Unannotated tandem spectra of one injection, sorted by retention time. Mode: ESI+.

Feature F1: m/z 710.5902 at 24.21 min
"m/e","I(rel)"
"184.0641","1.000"
"186.1120","0.544"
"185.0350","0.412"
"187.0461","0.172"

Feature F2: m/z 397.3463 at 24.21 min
"m/e","I(rel)"
"380.2860","1.000"
"57.0330","0.913"
"85.1021","0.902"
"109.0611","0.453"
"95.0720","0.430"
"286.0970","0.408"
"111.1000","0.391"
"176.0610","0.385"
"71.0580","0.363"
"80.9581","0.331"

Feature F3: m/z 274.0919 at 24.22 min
"m/e","I(rel)"
"256.2610","1.000"
"120.9660","0.699"
"123.0351","0.630"
"69.0080","0.607"
"97.0881","0.468"
"257.1060","0.408"
"203.1980","0.369"
"105.0960","0.328"
"163.0170","0.325"
"143.9030","0.293"

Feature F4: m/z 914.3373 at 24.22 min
"m/e","I(rel)"
"646.5490","1.000"
"654.4340","0.786"
"829.7040","0.671"
"86.1210","0.521"
"125.0490","0.483"
"770.4911","0.456"
"645.5520","0.305"
"658.0151","0.252"
"645.1300","0.186"
"646.1080","0.176"

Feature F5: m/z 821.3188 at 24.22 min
"m/e","I(rel)"
"184.0730","1.000"
"640.4980","0.542"
"764.4380","0.137"
"764.7540","0.087"
"86.0861","0.083"
"265.2541","0.049"
"185.0730","0.044"
"639.5560","0.041"

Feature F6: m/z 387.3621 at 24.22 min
"m/e","I(rel)"
"369.3310","1.000"
"227.0240","0.421"
"149.0590","0.368"
"161.0081","0.329"
"109.0960","0.328"
"123.1580","0.297"
"175.1790","0.293"
"81.0650","0.292"
"225.0930","0.267"
"135.1400","0.264"

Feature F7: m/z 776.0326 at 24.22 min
"m/e","I(rel)"
"184.0681","1.000"
"510.9641","0.901"
"514.8380","0.695"
"384.7540","0.666"
"468.8820","0.662"
"426.8560","0.649"
"716.0911","0.608"
"606.0031","0.530"
"578.8850","0.512"
"483.8500","0.497"

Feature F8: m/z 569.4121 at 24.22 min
"m/e","I(rel)"
"513.3100","1.000"
"457.3330","0.983"
"81.1030","0.195"
"369.3820","0.187"
"71.0580","0.155"
"97.1040","0.143"
"225.1690","0.140"
"401.2770","0.136"
"271.2981","0.135"
"85.0090","0.130"

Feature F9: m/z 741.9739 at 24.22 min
"m/e","I(rel)"
"184.1030","1.000"
"571.5680","0.292"
"511.9050","0.099"
"620.9041","0.099"
"496.8660","0.085"
"240.2420","0.073"
"412.6630","0.066"
"185.1360","0.065"
"538.8560","0.064"
"490.0440","0.059"

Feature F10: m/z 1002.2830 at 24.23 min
"m/e","I(rel)"
"358.1760","1.000"
"359.0690","0.894"
"357.1950","0.873"
"361.0420","0.797"
"355.9680","0.603"
"360.0330","0.504"
"355.2660","0.388"
"354.9290","0.354"
"361.8170","0.302"
"356.8340","0.300"

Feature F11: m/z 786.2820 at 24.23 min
"m/e","I(rel)"
"184.0540","1.000"
"264.3120","0.404"
"265.2300","0.206"
"308.1731","0.106"
"185.0580","0.105"
"727.4830","0.081"
"186.0850","0.074"
"86.0700","0.067"
"199.0090","0.060"
"603.5560","0.047"

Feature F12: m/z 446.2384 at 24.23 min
"m/e","I(rel)"
"99.0670","1.000"
"360.0210","0.664"
"358.9660","0.261"
"204.0440","0.239"
"72.9501","0.222"
"203.0641","0.221"
"342.0010","0.146"
"90.9820","0.138"
"149.0980","0.135"
"166.9821","0.129"

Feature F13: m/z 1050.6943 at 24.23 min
"m/e","I(rel)"
"264.2940","1.000"
"546.5710","0.250"
"252.0161","0.121"
"530.6251","0.113"
"528.7321","0.080"
"827.0781","0.067"
"282.0260","0.060"
"546.2380","0.058"
"184.1841","0.054"
"621.9581","0.053"

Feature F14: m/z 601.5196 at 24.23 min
"m/e","I(rel)"
"601.5190","1.000"
"81.0021","0.217"
"313.2450","0.199"
"95.1210","0.166"
"109.1111","0.166"
"341.3370","0.151"
"83.0910","0.139"
"97.0960","0.117"
"66.9780","0.109"
"123.0670","0.096"

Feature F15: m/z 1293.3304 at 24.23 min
"m/e","I(rel)"
"294.2320","1.000"
"534.0870","0.741"
"489.9011","0.583"
"772.3330","0.540"
"522.0161","0.232"
"617.8821","0.112"
"490.3451","0.110"
"97.0290","0.101"
"674.1970","0.095"
"427.4610","0.093"

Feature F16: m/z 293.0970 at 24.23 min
"m/e","I(rel)"
"123.0550","1.000"
"100.9540","0.643"
"149.0591","0.263"
"197.0330","0.210"
"56.8990","0.093"
"95.0561","0.091"
"275.0781","0.068"
"81.0940","0.068"
"181.0041","0.056"
"83.1040","0.048"

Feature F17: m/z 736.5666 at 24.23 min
"m/e","I(rel)"
"183.9731","1.000"
"185.9930","0.404"
"185.0850","0.323"
"187.0890","0.117"
"595.5190","0.049"
"86.0420","0.048"

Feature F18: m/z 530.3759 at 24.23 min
"m/e","I(rel)"
"474.3240","1.000"
"418.2940","0.231"
"184.1111","0.074"
"104.0630","0.056"
"362.1910","0.042"

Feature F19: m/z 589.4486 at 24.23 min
"m/e","I(rel)"
"477.3670","1.000"
"533.4681","0.865"
"476.3451","0.627"
"532.4000","0.212"
"475.2971","0.181"
"420.2710","0.101"
"95.0530","0.073"
"419.1530","0.072"
"532.9971","0.053"
"81.0380","0.049"

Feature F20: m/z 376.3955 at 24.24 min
"m/e","I(rel)"
"147.1250","1.000"
"161.0840","0.877"
"135.1400","0.568"
"109.1220","0.399"
"175.1060","0.380"
"95.0480","0.325"
"81.1040","0.315"
"149.1080","0.285"
"215.2061","0.284"
"121.1190","0.239"

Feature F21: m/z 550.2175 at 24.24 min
"m/e","I(rel)"
"384.7501","1.000"
"426.8300","0.654"
"468.7860","0.409"
"356.7881","0.386"
"241.0110","0.175"
"239.0960","0.173"
"223.1040","0.149"
"240.1680","0.143"
"225.0790","0.135"
"511.0280","0.135"

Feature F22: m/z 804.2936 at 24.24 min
"m/e","I(rel)"
"621.6100","1.000"
"184.0890","0.428"
"745.5690","0.383"
"146.9951","0.303"
"86.0011","0.177"
"599.5820","0.159"

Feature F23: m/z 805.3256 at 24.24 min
"m/e","I(rel)"
"184.0760","1.000"
"622.5170","0.394"
"746.5680","0.162"
"146.9500","0.119"
"86.0581","0.096"
"267.2680","0.060"
"600.5400","0.058"
"621.6220","0.052"
"95.0081","0.045"

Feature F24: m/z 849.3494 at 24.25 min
"m/e","I(rel)"
"87.0240","1.000"
"546.9481","0.347"
"666.6320","0.216"
"184.1040","0.174"
"790.6291","0.074"
"547.3220","0.057"
"572.5491","0.045"
"146.9270","0.040"

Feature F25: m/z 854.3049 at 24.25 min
"m/e","I(rel)"
"671.5650","1.000"
"795.5831","0.301"
"146.9850","0.150"
"649.5811","0.112"
"86.0540","0.109"
"184.0441","0.077"
"306.0130","0.051"

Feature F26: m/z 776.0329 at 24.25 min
"m/e","I(rel)"
"184.1071","1.000"
"512.9351","0.440"
"428.7160","0.426"
"595.4800","0.418"
"470.8310","0.385"
"386.4390","0.353"
"545.0480","0.303"
"581.1351","0.290"
"718.1410","0.257"
"516.7451","0.240"

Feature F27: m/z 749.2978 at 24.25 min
"m/e","I(rel)"
"184.0790","1.000"
"273.2930","0.296"
"272.2290","0.117"
"733.3350","0.099"

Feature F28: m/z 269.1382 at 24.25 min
"m/e","I(rel)"
"99.0100","1.000"
"100.0711","0.790"
"56.9880","0.653"
"70.9881","0.303"
"158.0940","0.298"
"228.0210","0.116"
"87.8811","0.108"
"55.9640","0.082"
"122.1120","0.082"
"82.1080","0.072"

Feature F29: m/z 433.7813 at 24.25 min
"m/e","I(rel)"
"202.1420","1.000"
"184.1210","0.935"
"123.0750","0.866"
"98.9390","0.723"
"81.0690","0.468"
"216.1270","0.411"
"285.1960","0.396"
"143.0040","0.372"
"250.7810","0.350"
"324.1180","0.270"

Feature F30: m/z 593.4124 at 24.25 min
"m/e","I(rel)"
"537.4610","1.000"
"481.3180","0.389"
"93.0270","0.188"
"135.0250","0.103"
"355.1110","0.079"
"184.0541","0.075"
"284.9901","0.062"
"299.3081","0.058"
"104.0451","0.053"
"425.1480","0.050"

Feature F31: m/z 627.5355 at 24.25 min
"m/e","I(rel)"
"627.5291","1.000"
"341.3280","0.203"
"95.1200","0.150"
"339.3400","0.143"
"66.9670","0.117"
"239.0250","0.100"
"107.0871","0.089"
"109.0850","0.067"
"265.2021","0.067"
"97.1300","0.058"

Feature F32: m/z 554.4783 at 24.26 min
"m/e","I(rel)"
"520.4440","1.000"
"499.3531","0.265"
"311.1950","0.252"
"257.2310","0.211"
"312.1860","0.108"
"443.1841","0.108"
"537.5190","0.103"
"284.3510","0.090"
"521.1241","0.089"
"443.4880","0.086"

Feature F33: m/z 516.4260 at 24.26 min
"m/e","I(rel)"
"439.5200","1.000"
"355.3240","0.862"
"159.0110","0.759"
"327.2740","0.430"
"460.1820","0.190"
"95.0881","0.150"
"404.2570","0.141"
"56.9361","0.118"
"89.9431","0.109"
"84.9401","0.108"

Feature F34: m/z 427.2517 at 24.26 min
"m/e","I(rel)"
"203.0480","1.000"
"139.1261","0.266"
"185.1481","0.261"
"71.0441","0.138"
"56.9810","0.083"

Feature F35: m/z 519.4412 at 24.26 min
"m/e","I(rel)"
"159.0181","1.000"
"382.2831","0.946"
"95.1011","0.712"
"109.0281","0.482"
"81.0731","0.448"
"463.3971","0.411"
"160.0770","0.299"
"183.1090","0.295"
"123.1530","0.264"
"67.0050","0.252"

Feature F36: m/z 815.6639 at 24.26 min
"m/e","I(rel)"
"184.0820","1.000"
"756.5731","0.475"
"632.5231","0.339"
"146.8360","0.081"
"755.5280","0.066"
"610.4930","0.044"
"631.5640","0.040"

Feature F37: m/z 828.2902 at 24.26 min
"m/e","I(rel)"
"645.5350","1.000"
"769.5360","0.289"
"146.9510","0.171"
"184.0450","0.152"
"86.0530","0.111"
"124.0311","0.104"
"556.9711","0.102"
"623.5471","0.097"
"555.9760","0.081"
"585.9891","0.059"

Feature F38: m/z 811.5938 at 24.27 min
"m/e","I(rel)"
"184.1340","1.000"
"185.0641","0.331"
"186.0201","0.210"

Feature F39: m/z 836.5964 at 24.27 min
"m/e","I(rel)"
"184.0750","1.000"
"184.9771","0.352"
"186.0421","0.228"
"86.0820","0.077"

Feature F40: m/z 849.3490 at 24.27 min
"m/e","I(rel)"
"184.0470","1.000"
"87.0100","0.602"
"355.0291","0.264"
"547.9691","0.115"
"547.0781","0.112"
"358.8280","0.111"
"86.0900","0.104"
"502.2750","0.100"
"427.2550","0.099"
"184.9501","0.092"

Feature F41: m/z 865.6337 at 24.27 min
"m/e","I(rel)"
"265.2461","1.000"
"264.2451","0.847"
"266.2310","0.396"
"522.5670","0.276"
"521.5580","0.214"
"523.5211","0.214"
"184.0120","0.135"
"283.2250","0.131"
"847.7020","0.088"
"504.5261","0.082"

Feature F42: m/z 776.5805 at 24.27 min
"m/e","I(rel)"
"184.0491","1.000"
"595.4750","0.329"
"146.9660","0.136"
"86.0691","0.127"
"719.4810","0.127"
"623.4761","0.085"
"185.0081","0.076"
"573.5590","0.055"

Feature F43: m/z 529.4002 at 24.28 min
"m/e","I(rel)"
"184.0531","1.000"
"511.4011","0.218"
"86.0660","0.051"
"102.0871","0.042"

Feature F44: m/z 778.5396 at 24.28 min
"m/e","I(rel)"
"184.0851","1.000"
"595.4971","0.156"
"623.5570","0.138"
"185.0361","0.107"
"86.1230","0.107"
"146.8900","0.097"
"719.4791","0.078"
"573.5551","0.050"

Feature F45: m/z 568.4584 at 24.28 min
"m/e","I(rel)"
"368.3910","1.000"
"184.0230","0.348"
"123.1010","0.176"
"311.2791","0.072"
"328.3281","0.046"
"104.0900","0.044"

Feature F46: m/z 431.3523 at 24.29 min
"m/e","I(rel)"
"167.0181","1.000"
"165.0260","0.473"
"166.0421","0.411"
"360.9660","0.229"
"207.1460","0.196"
"71.0120","0.187"
"56.9090","0.176"
"85.0421","0.174"
"179.0850","0.164"
"151.0210","0.160"

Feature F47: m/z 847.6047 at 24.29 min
"m/e","I(rel)"
"184.1170","1.000"
"265.2950","0.957"
"534.0610","0.705"
"264.2800","0.614"
"570.7300","0.338"
"570.3840","0.327"
"491.0211","0.301"
"786.3070","0.203"
"441.0710","0.147"
"509.1930","0.134"

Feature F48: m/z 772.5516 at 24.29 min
"m/e","I(rel)"
"184.0551","1.000"
"185.0090","0.275"
"186.0340","0.108"

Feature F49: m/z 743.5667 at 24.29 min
"m/e","I(rel)"
"184.0710","1.000"
"185.0331","0.172"
"571.5980","0.163"
"186.0211","0.047"

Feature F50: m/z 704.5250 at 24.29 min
"m/e","I(rel)"
"184.0070","1.000"

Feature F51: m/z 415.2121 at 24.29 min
"m/e","I(rel)"
"119.0991","1.000"
"120.0990","0.510"
"150.9940","0.139"
"360.1260","0.067"
"191.0420","0.058"

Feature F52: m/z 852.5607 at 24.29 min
"m/e","I(rel)"
"184.0690","1.000"
"282.9880","0.278"
"355.1200","0.117"
"86.0280","0.092"
"570.6290","0.084"
"575.4711","0.066"
"285.0721","0.060"
"669.5320","0.054"
"298.9500","0.048"
"125.1300","0.047"

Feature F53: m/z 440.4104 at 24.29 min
"m/e","I(rel)"
"384.1151","1.000"
"328.0950","0.783"
"340.3030","0.365"
"327.1771","0.295"
"383.0010","0.202"
"283.3270","0.069"
"85.0741","0.063"
"300.2921","0.055"
"56.9691","0.051"
"80.8761","0.050"

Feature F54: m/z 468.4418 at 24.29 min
"m/e","I(rel)"
"184.1131","1.000"
"468.4401","0.689"
"104.0910","0.561"
"368.2600","0.153"
"450.3581","0.110"
"89.0480","0.060"
"83.0731","0.053"
"311.3511","0.051"
"285.2901","0.049"
"357.0460","0.045"

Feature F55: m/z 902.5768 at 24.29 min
"m/e","I(rel)"
"184.0800","1.000"
"625.5370","0.148"
"499.7661","0.094"
"549.5390","0.069"
"648.8101","0.066"
"571.1450","0.064"
"812.6620","0.062"
"817.7420","0.051"
"715.5601","0.050"
"353.8340","0.048"

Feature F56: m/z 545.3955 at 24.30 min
"m/e","I(rel)"
"356.2581","1.000"
"384.3230","0.548"
"355.3480","0.487"
"383.3700","0.197"
"184.0260","0.175"
"155.1391","0.133"
"127.0630","0.080"
"156.1040","0.063"
"95.0781","0.054"
"81.0710","0.050"

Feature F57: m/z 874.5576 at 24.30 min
"m/e","I(rel)"
"184.0851","1.000"
"464.2260","0.527"
"104.0410","0.482"
"576.3011","0.154"
"86.0470","0.149"
"280.9660","0.088"
"464.7670","0.081"
"816.4580","0.066"
"325.1920","0.062"
"125.0830","0.061"

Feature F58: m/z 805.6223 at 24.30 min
"m/e","I(rel)"
"183.9370","1.000"

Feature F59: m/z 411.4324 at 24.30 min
"m/e","I(rel)"
"376.4211","1.000"
"81.0581","0.187"
"66.9970","0.185"
"113.0691","0.160"
"85.0080","0.138"
"95.0541","0.128"
"161.0900","0.121"
"147.1110","0.112"
"243.2000","0.104"
"175.1371","0.091"

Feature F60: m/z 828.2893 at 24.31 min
"m/e","I(rel)"
"646.4741","1.000"
"184.0860","0.539"
"770.4581","0.268"
"146.9250","0.150"
"86.0441","0.121"
"645.7531","0.097"
"624.4200","0.086"
"645.4310","0.073"
"624.8510","0.068"
"184.9850","0.047"

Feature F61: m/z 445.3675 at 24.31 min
"m/e","I(rel)"
"203.0780","1.000"
"204.0800","0.526"
"359.0110","0.462"
"185.1171","0.277"
"139.1070","0.217"
"71.0441","0.172"
"186.1381","0.169"
"72.9690","0.119"
"149.0620","0.112"
"90.9861","0.108"

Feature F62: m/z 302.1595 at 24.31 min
"m/e","I(rel)"
"99.0561","1.000"
"213.1360","0.182"
"102.1200","0.168"
"54.9610","0.113"
"57.0240","0.091"
"141.0580","0.076"
"163.0800","0.072"
"123.0790","0.070"
"85.0820","0.051"
"202.0710","0.050"

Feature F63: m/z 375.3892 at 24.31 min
"m/e","I(rel)"
"147.0190","1.000"
"161.0190","0.991"
"135.1101","0.650"
"109.1441","0.458"
"95.0400","0.453"
"149.0771","0.427"
"175.2190","0.378"
"265.2920","0.330"
"215.1730","0.290"
"189.2250","0.268"

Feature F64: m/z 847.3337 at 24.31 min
"m/e","I(rel)"
"265.2210","1.000"
"184.0660","0.976"
"491.1130","0.737"
"534.2620","0.732"
"264.3240","0.618"
"266.2241","0.430"
"533.8381","0.402"
"570.5551","0.332"
"786.3560","0.298"
"440.9680","0.270"

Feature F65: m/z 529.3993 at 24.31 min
"m/e","I(rel)"
"184.0710","1.000"
"474.3060","0.711"
"104.0900","0.614"
"185.1180","0.257"
"369.3200","0.216"
"418.2810","0.183"
"512.3781","0.179"

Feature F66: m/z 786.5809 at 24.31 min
"m/e","I(rel)"
"184.0621","1.000"
"185.0420","0.343"
"186.0571","0.337"
"187.0930","0.072"
"86.0831","0.062"

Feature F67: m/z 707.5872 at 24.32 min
"m/e","I(rel)"
"184.0690","1.000"
"185.0480","0.275"
"186.0831","0.144"
"86.0890","0.042"

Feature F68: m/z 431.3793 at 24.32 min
"m/e","I(rel)"
"167.0271","1.000"
"165.0641","0.490"
"166.0630","0.459"
"361.0461","0.280"
"57.0060","0.248"
"207.0791","0.233"
"193.1001","0.211"
"151.0570","0.163"
"149.0631","0.149"
"177.1050","0.141"

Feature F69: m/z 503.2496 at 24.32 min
"m/e","I(rel)"
"419.1430","1.000"
"337.0771","0.709"
"421.1740","0.523"
"265.2410","0.464"
"298.9930","0.245"
"339.1050","0.183"
"352.9870","0.171"
"271.0390","0.124"
"255.0920","0.107"
"281.2680","0.102"

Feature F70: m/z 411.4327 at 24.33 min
"m/e","I(rel)"
"377.4150","1.000"
"66.9901","0.128"
"81.0740","0.122"
"113.0710","0.103"
"160.9780","0.084"
"295.2840","0.068"
"147.1870","0.066"
"162.0851","0.066"
"95.0891","0.062"
"148.1010","0.055"

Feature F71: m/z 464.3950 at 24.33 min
"m/e","I(rel)"
"361.0410","1.000"
"199.0150","0.413"
"431.0750","0.375"
"435.3670","0.271"
"148.9201","0.196"
"73.0650","0.147"
"151.0440","0.144"
"342.9890","0.142"
"360.0550","0.133"
"359.0331","0.121"

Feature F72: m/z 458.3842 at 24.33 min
"m/e","I(rel)"
"127.1240","1.000"
"203.1200","0.548"
"458.3860","0.422"
"181.1030","0.365"
"199.1160","0.295"
"308.3550","0.256"
"402.3160","0.239"
"185.0410","0.205"
"109.0741","0.196"
"153.0040","0.167"

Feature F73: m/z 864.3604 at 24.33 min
"m/e","I(rel)"
"265.2711","1.000"
"264.2161","0.999"
"184.1030","0.364"
"522.6080","0.358"
"521.5471","0.238"
"266.3000","0.221"
"268.0130","0.139"
"252.3170","0.128"
"104.0430","0.118"
"520.6191","0.118"

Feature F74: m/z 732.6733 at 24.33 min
"m/e","I(rel)"
"183.8880","1.000"
"87.0810","0.265"
"496.4000","0.088"
"549.5690","0.052"
"476.3870","0.043"
"478.3890","0.042"

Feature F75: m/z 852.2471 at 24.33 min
"m/e","I(rel)"
"184.1010","1.000"
"354.9101","0.302"
"299.1160","0.133"
"358.9170","0.117"
"285.0780","0.090"
"281.0930","0.068"
"284.7630","0.062"
"355.3830","0.058"
"73.0590","0.055"
"574.7170","0.054"

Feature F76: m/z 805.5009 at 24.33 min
"m/e","I(rel)"
"622.5710","1.000"
"184.0470","0.363"
"746.5710","0.290"
"146.9660","0.206"
"86.1131","0.136"
"621.5031","0.128"
"600.5410","0.100"
"521.2830","0.074"

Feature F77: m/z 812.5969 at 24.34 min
"m/e","I(rel)"
"184.0990","1.000"
"185.0280","0.234"
"186.0910","0.224"
"86.1180","0.070"
"214.1091","0.064"
"187.1350","0.062"

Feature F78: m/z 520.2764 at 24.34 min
"m/e","I(rel)"
"264.2520","1.000"
"184.0390","0.349"
"502.5140","0.323"
"104.1141","0.240"
"282.2791","0.158"
"252.2191","0.115"
"503.2701","0.107"
"280.3181","0.066"
"419.1570","0.053"

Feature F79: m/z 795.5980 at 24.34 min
"m/e","I(rel)"
"184.0710","1.000"
"185.0220","0.243"
"186.0271","0.121"
"196.0690","0.120"
"86.0870","0.066"
"795.6080","0.041"

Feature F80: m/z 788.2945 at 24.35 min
"m/e","I(rel)"
"184.1360","1.000"
"311.3331","0.301"
"185.0580","0.202"
"606.5460","0.173"
"267.2740","0.156"
"83.1080","0.153"
"268.3180","0.153"
"123.0060","0.142"
"95.0640","0.115"
"104.0921","0.103"

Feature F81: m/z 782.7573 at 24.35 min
"m/e","I(rel)"
"88.8780","1.000"
"86.9960","0.573"
"88.0020","0.493"
"496.4330","0.469"
"98.1350","0.314"
"478.3850","0.235"
"128.0370","0.233"
"526.4250","0.208"
"107.0540","0.144"
"127.0960","0.131"

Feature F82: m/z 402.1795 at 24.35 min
"m/e","I(rel)"
"226.0771","1.000"
"99.0611","0.902"
"225.0571","0.780"
"296.1130","0.765"
"240.0210","0.680"
"222.0280","0.527"
"238.9751","0.473"
"100.0000","0.403"
"221.1010","0.340"
"314.1340","0.236"

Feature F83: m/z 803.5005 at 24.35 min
"m/e","I(rel)"
"184.0580","1.000"
"620.3911","0.173"
"185.0261","0.125"
"283.8310","0.117"
"284.1540","0.075"
"502.4160","0.062"
"520.6000","0.045"
"86.0730","0.044"
"536.2371","0.042"
"767.6340","0.042"

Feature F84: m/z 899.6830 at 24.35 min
"m/e","I(rel)"
"184.0620","1.000"
"227.0341","0.173"
"259.8490","0.154"
"314.0910","0.147"
"300.7980","0.141"
"185.0580","0.134"
"601.1450","0.128"
"216.1810","0.116"
"528.3580","0.115"
"238.1440","0.112"

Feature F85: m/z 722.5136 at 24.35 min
"m/e","I(rel)"
"184.0320","1.000"
"361.3130","0.391"
"520.6301","0.163"
"147.0241","0.122"
"502.3441","0.090"
"116.1420","0.086"
"185.1800","0.085"
"362.2350","0.083"
"81.0960","0.082"
"502.8120","0.076"

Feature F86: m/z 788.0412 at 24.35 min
"m/e","I(rel)"
"184.0410","1.000"
"310.2710","0.942"
"267.2620","0.759"
"185.1451","0.446"
"292.0920","0.399"
"185.9800","0.328"
"94.9770","0.295"
"109.0620","0.275"
"81.0670","0.252"
"550.0390","0.219"

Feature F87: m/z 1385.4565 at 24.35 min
"m/e","I(rel)"
"574.7271","1.000"
"532.6350","0.860"
"575.7460","0.771"
"616.9680","0.715"
"463.8781","0.668"
"617.9620","0.668"
"490.8051","0.649"
"676.9800","0.628"
"632.9850","0.511"
"563.9221","0.493"

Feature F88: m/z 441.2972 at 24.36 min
"m/e","I(rel)"
"99.0490","1.000"
"102.1161","0.750"
"203.0581","0.723"
"353.1460","0.535"
"335.2890","0.466"
"392.1341","0.460"
"123.0350","0.448"
"181.0181","0.431"
"158.9740","0.359"
"100.0440","0.354"

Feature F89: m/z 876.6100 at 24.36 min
"m/e","I(rel)"
"184.0351","1.000"
"721.7200","0.077"
"332.6960","0.074"
"151.0420","0.070"
"503.5630","0.063"
"85.0940","0.059"
"368.0721","0.057"
"364.0421","0.056"
"227.8510","0.054"
"298.2130","0.053"

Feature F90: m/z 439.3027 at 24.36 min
"m/e","I(rel)"
"383.1530","1.000"
"327.1631","0.908"
"56.9940","0.113"

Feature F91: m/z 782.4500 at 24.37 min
"m/e","I(rel)"
"88.8610","1.000"
"86.8970","0.440"
"496.4610","0.428"
"125.8960","0.352"
"98.1000","0.290"
"126.8760","0.252"
"478.4040","0.229"
"128.0840","0.209"
"526.3770","0.186"
"107.0460","0.127"

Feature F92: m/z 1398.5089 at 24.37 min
"m/e","I(rel)"
"675.9590","1.000"
"616.8990","0.829"
"649.0130","0.417"
"588.8771","0.362"
"589.8740","0.234"
"647.8530","0.192"
"574.8240","0.169"
"631.0040","0.140"
"800.1130","0.124"
"674.9471","0.121"

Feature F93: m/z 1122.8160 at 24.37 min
"m/e","I(rel)"
"184.0101","1.000"
"104.0761","0.143"
"521.2811","0.121"
"522.3571","0.103"
"124.9961","0.082"
"682.6890","0.065"
"524.3571","0.064"
"86.0080","0.053"
"526.2510","0.053"
"212.1280","0.050"

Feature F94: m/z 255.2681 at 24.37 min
"m/e","I(rel)"
"56.9140","1.000"
"199.2570","0.971"
"83.0320","0.861"
"69.0200","0.629"
"97.0770","0.600"
"85.0520","0.543"
"54.9750","0.528"
"142.0670","0.511"
"195.1440","0.493"
"71.0660","0.479"

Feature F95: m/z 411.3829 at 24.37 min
"m/e","I(rel)"
"377.3850","1.000"
"113.0710","0.220"
"67.0210","0.203"
"81.0941","0.108"
"95.0211","0.086"
"114.1030","0.086"
"230.2691","0.075"
"109.0771","0.074"
"356.8881","0.067"
"131.0341","0.065"

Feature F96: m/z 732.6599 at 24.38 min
"m/e","I(rel)"
"183.9200","1.000"
"184.9340","0.798"

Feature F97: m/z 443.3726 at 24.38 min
"m/e","I(rel)"
"238.9821","1.000"
"221.1340","0.541"
"148.9630","0.265"
"203.1150","0.250"
"166.9711","0.207"
"299.1390","0.193"
"69.0180","0.156"
"355.0901","0.138"
"91.1110","0.116"
"73.0340","0.108"

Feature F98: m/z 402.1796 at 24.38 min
"m/e","I(rel)"
"369.3720","1.000"
"161.1270","0.161"
"227.0600","0.155"
"80.9960","0.132"
"297.1780","0.118"
"147.0600","0.115"
"229.0851","0.095"
"225.0600","0.093"
"175.1170","0.090"
"149.1160","0.090"

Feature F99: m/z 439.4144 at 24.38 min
"m/e","I(rel)"
"383.1990","1.000"
"327.1151","1.000"
"56.9700","0.111"
"379.3141","0.068"
"421.9521","0.055"
"85.0090","0.044"
"421.3580","0.043"
"111.0660","0.042"

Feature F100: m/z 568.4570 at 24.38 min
"m/e","I(rel)"
"513.3771","1.000"
"457.3141","0.913"
"401.2190","0.119"
"369.1931","0.101"
"368.3811","0.084"
"369.8311","0.053"
"123.1520","0.052"
"70.9790","0.050"
"81.0360","0.046"
"405.2931","0.044"

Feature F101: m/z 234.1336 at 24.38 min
"m/e","I(rel)"
"216.9700","1.000"
"173.1391","0.839"
"155.0600","0.698"
"110.9970","0.618"
"234.1300","0.614"
"55.0140","0.156"
"83.0670","0.141"
"56.9731","0.137"
"199.0941","0.107"
"128.9860","0.082"

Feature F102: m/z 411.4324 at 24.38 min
"m/e","I(rel)"
"378.3091","1.000"
"110.9691","0.626"
"312.9821","0.596"
"71.0930","0.586"
"56.9050","0.493"
"301.0101","0.472"
"85.0941","0.472"
"188.9380","0.431"
"112.9171","0.375"
"395.3451","0.351"

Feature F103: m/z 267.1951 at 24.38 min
"m/e","I(rel)"
"135.1060","1.000"
"56.8990","0.887"
"95.1241","0.750"
"163.0890","0.507"
"134.0540","0.491"
"123.1201","0.472"
"69.0981","0.469"
"149.0720","0.445"
"223.0161","0.392"
"81.0570","0.391"

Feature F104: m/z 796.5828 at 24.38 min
"m/e","I(rel)"
"184.0820","1.000"
"198.0870","0.182"
"185.0701","0.135"
"199.1100","0.045"

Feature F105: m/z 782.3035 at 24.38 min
"m/e","I(rel)"
"184.1330","1.000"
"496.4210","0.281"
"100.0070","0.262"
"182.8340","0.197"
"88.0180","0.172"
"97.9890","0.165"
"478.3600","0.146"
"526.3900","0.124"
"128.0290","0.113"
"105.1210","0.101"

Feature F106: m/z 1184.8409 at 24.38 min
"m/e","I(rel)"
"526.3271","1.000"
"478.3010","0.429"
"85.9881","0.399"
"478.9520","0.394"
"526.7730","0.273"
"181.1091","0.243"
"527.4011","0.233"
"124.9401","0.172"
"101.1310","0.125"
"804.3770","0.111"

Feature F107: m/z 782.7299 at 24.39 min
"m/e","I(rel)"
"183.8110","1.000"
"184.8290","0.792"
"87.1130","0.089"
"87.8720","0.088"
"99.1190","0.054"

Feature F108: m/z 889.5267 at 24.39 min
"m/e","I(rel)"
"621.4681","1.000"
"745.5081","0.467"
"804.6221","0.418"
"146.9940","0.161"
"86.1070","0.118"
"599.6350","0.086"
"313.2290","0.057"
"805.0950","0.044"
"622.1381","0.042"

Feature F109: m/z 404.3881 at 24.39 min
"m/e","I(rel)"
"370.3930","1.000"
"81.0650","0.165"
"161.1420","0.123"
"148.1121","0.101"
"147.1180","0.100"
"162.0981","0.091"
"109.0971","0.091"
"244.1000","0.081"
"135.0551","0.080"
"148.9671","0.079"

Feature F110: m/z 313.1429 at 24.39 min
"m/e","I(rel)"
"139.0771","1.000"
"203.0621","0.964"
"121.1410","0.558"
"149.0650","0.386"
"56.9380","0.331"
"91.0161","0.325"
"71.0650","0.286"
"92.0230","0.263"
"185.1180","0.204"
"69.0390","0.200"

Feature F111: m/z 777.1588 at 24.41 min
"m/e","I(rel)"
"184.0421","1.000"
"184.9710","0.363"
"356.1100","0.292"
"427.8191","0.219"
"594.5200","0.211"
"542.8930","0.206"
"329.1011","0.202"
"400.8811","0.201"
"599.5460","0.194"
"544.0180","0.189"

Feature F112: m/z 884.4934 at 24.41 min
"m/e","I(rel)"
"526.3710","1.000"
"478.3950","0.917"
"86.1011","0.641"
"242.0520","0.606"
"285.9700","0.361"
"184.1970","0.300"
"181.1210","0.154"
"292.8690","0.148"
"496.0621","0.104"
"282.0090","0.103"

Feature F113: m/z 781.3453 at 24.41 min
"m/e","I(rel)"
"183.8980","1.000"
"184.8320","0.999"
"87.0090","0.096"

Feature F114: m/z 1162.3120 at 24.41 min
"m/e","I(rel)"
"184.0701","1.000"
"86.0850","0.146"
"526.2710","0.109"
"522.1481","0.072"
"104.0450","0.063"
"364.1071","0.055"
"125.0800","0.043"
"527.3730","0.041"

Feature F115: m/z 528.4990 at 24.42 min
"m/e","I(rel)"
"184.0470","1.000"
"87.0190","0.895"
"472.2461","0.588"
"85.0580","0.538"
"124.9460","0.365"
"182.0810","0.347"
"510.4400","0.338"
"181.0640","0.332"
"163.0411","0.321"
"493.3090","0.250"

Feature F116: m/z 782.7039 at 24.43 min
"m/e","I(rel)"
"88.9550","1.000"
"88.0010","0.461"
"125.9620","0.451"
"87.0840","0.440"
"496.4110","0.367"
"94.1320","0.231"
"126.9820","0.227"
"128.1280","0.212"
"478.3840","0.195"
"526.3790","0.168"

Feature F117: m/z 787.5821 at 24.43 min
"m/e","I(rel)"
"184.1280","1.000"
"186.0120","0.736"
"185.0311","0.560"
"187.0690","0.219"
"86.1010","0.081"
"646.5710","0.069"
"188.0591","0.066"
"87.0690","0.050"

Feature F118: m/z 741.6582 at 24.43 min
"m/e","I(rel)"
"184.0480","1.000"
"185.0571","0.421"
"186.0511","0.318"
"86.0800","0.056"
"187.0460","0.043"

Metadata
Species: Homo sapiens
Mass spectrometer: Orbitrap Eclipse
Material: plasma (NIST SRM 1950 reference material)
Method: MS/MS in quadrupole linear ion trap
Data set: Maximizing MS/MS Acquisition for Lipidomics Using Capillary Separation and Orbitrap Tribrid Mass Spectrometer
